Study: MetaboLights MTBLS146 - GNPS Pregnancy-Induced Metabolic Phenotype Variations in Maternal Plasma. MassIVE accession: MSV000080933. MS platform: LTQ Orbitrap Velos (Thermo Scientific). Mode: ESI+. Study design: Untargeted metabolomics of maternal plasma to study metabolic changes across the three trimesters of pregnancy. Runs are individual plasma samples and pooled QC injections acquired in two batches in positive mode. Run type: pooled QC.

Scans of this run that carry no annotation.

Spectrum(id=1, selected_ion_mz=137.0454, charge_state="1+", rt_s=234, mass=np.array([90.9880, 93.1195, 109.0675, 118.9799, 120.0730]), h=np.array([11, 15, 38, 100, 5]))

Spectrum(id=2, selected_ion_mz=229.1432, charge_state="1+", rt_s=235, mass=np.array([111.0988, 124.1615, 129.1150, 141.1208, 142.1147, 147.1206, 193.1242, 196.9986, 211.1578]), h=np.array([5, 4, 31, 5, 38, 38, 11, 3, 100]))

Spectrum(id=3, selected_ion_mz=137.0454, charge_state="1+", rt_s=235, mass=np.array([91.0655, 94.1084, 109.1026, 118.9820]), h=np.array([12, 5, 32, 100]))

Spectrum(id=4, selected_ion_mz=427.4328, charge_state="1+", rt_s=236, mass=np.array([340.1176, 395.3903, 395.9977, 413.4918]), h=np.array([53, 81, 100, 17]))

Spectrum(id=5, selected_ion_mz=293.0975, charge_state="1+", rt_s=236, mass=np.array([132.1372, 202.9267, 228.9164, 230.9782, 247.0742, 249.0627, 261.1951, 264.9941, 275.0304]), h=np.array([91, 14, 6, 5, 100, 5, 3, 5, 18]))

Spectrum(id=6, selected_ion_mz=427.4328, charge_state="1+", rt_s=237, mass=np.array([339.3577, 339.9766, 394.4659, 395.4558, 396.0760, 413.3608]), h=np.array([72, 79, 15, 100, 58, 17]))

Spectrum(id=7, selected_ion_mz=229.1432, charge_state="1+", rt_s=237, mass=np.array([70.1007, 83.1080, 111.0870, 129.0724, 141.1055, 142.1079, 147.0417, 170.1021, 193.0971, 197.0356, 211.1229]), h=np.array([6, 4, 7, 34, 4, 38, 38, 5, 10, 3, 100]))

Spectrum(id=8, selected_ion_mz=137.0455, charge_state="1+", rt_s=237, mass=np.array([81.0848, 91.0670, 93.1150, 95.0537, 109.0986, 110.1446, 118.9754, 120.1534]), h=np.array([12, 14, 14, 20, 40, 7, 100, 5]))

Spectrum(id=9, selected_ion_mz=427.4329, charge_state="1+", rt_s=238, mass=np.array([338.8145, 339.7375, 395.3887, 396.0029, 413.4147]), h=np.array([4, 100, 47, 58, 12]))

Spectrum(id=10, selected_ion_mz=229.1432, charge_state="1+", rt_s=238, mass=np.array([70.0776, 83.0807, 88.1090, 111.1022, 129.0535, 141.0960, 142.0974, 147.0717, 170.0444, 193.1106, 201.0407, 211.1296]), h=np.array([7, 4, 4, 6, 32, 4, 33, 38, 3, 12, 3, 100]))

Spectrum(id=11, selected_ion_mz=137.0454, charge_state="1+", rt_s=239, mass=np.array([67.0771, 81.1136, 91.0570, 95.1072, 119.0233, 120.1514]), h=np.array([4, 15, 15, 37, 100, 14]))

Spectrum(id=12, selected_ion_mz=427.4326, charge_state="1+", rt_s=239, mass=np.array([395.3680, 396.0185]), h=np.array([100, 82]))
